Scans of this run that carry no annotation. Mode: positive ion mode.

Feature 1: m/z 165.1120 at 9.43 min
strong (>30%): 124.0852 165.1096

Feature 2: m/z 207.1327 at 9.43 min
strong (>30%): 165.1162
medium (5-30%): 124.0936 130.0243 166.0964

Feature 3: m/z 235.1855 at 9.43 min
strong (>30%): 235.1819
medium (5-30%): 86.0969
weak (<5%): 176.0414

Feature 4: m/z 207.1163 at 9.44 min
strong (>30%): 165.1124 166.0962
medium (5-30%): 166.1184 167.0813 189.0989

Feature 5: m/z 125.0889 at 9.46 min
strong (>30%): 125.0850
weak (<5%): 84.0524

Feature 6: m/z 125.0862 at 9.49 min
strong (>30%): 125.0842
medium (5-30%): 123.0930

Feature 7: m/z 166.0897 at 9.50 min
strong (>30%): 124.0892
medium (5-30%): 83.0601 107.9670 125.0672 148.0808 150.0658

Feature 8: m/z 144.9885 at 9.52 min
strong (>30%): 121.9663
medium (5-30%): 104.0471 131.9596
weak (<5%): 131.9926

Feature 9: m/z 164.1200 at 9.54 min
strong (>30%): 83.0588 120.0841 124.0845 147.0909

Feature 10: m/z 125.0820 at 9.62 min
strong (>30%): 107.0552

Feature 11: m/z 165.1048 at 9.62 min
strong (>30%): 124.0843 125.0655
medium (5-30%): 149.0808

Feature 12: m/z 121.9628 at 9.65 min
strong (>30%): 121.0725 121.9695 122.0675 122.0957

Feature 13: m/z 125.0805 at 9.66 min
strong (>30%): 124.0870
medium (5-30%): 125.0901
weak (<5%): 124.9260

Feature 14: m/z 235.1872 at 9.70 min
strong (>30%): 86.0945 151.0100 189.9796 190.0208
medium (5-30%): 87.0988 97.0748

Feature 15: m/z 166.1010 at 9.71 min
strong (>30%): 166.0990
medium (5-30%): 107.0564 124.0852
weak (<5%): 83.0627

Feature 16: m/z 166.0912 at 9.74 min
strong (>30%): 124.0840 125.0878
medium (5-30%): 107.9637 149.0797 151.0135

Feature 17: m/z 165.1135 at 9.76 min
strong (>30%): 165.1114
medium (5-30%): 84.0437 120.0793 123.0928 124.0868 125.0657

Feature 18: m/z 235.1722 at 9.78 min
strong (>30%): 86.0961
medium (5-30%): 87.9745 105.0069 147.0137 148.0087 151.0068 157.0825 190.0938 193.1084

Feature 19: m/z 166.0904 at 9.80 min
strong (>30%): 124.0874

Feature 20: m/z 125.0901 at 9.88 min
strong (>30%): 124.0873 125.0865
weak (<5%): 124.0346 125.0441 125.1286

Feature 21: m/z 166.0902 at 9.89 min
strong (>30%): 124.0874 125.0856 139.1249

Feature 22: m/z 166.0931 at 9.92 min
strong (>30%): 124.0845 166.0966
medium (5-30%): 124.0036 125.0890 151.0055

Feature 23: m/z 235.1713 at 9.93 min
strong (>30%): 86.0950 191.0155
medium (5-30%): 168.0317

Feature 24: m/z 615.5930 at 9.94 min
strong (>30%): 174.9498 227.9961 229.1123 255.1664 306.8199 466.9852 568.0251

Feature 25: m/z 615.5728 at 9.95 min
strong (>30%): 615.5806
medium (5-30%): 228.1255 284.8210 288.1159 297.9877 317.1145 324.3246 387.2406 424.9697 451.1727 549.4847 571.9924 574.9885
weak (<5%): 219.0931 222.8589 234.1273 512.9972 613.5399 613.5854

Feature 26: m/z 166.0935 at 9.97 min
strong (>30%): 109.0726 124.0917 149.0774
medium (5-30%): 125.0713 125.0910

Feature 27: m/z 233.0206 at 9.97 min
strong (>30%): 86.0971 147.0131 149.0341 150.0697 173.0446 191.1322
medium (5-30%): 190.9003

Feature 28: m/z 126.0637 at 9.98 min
strong (>30%): 125.0772 126.0630
medium (5-30%): 126.0230

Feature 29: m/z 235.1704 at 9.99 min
strong (>30%): 86.0954 178.0607 190.0181 191.0136
medium (5-30%): 90.9757 217.0080

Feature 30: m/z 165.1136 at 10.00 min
strong (>30%): 124.0890 165.1162
medium (5-30%): 125.0753

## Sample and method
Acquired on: maXis
Study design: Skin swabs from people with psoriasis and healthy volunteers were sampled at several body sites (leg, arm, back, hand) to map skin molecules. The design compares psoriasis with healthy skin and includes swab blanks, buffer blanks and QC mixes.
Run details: run type: blank
Dataset: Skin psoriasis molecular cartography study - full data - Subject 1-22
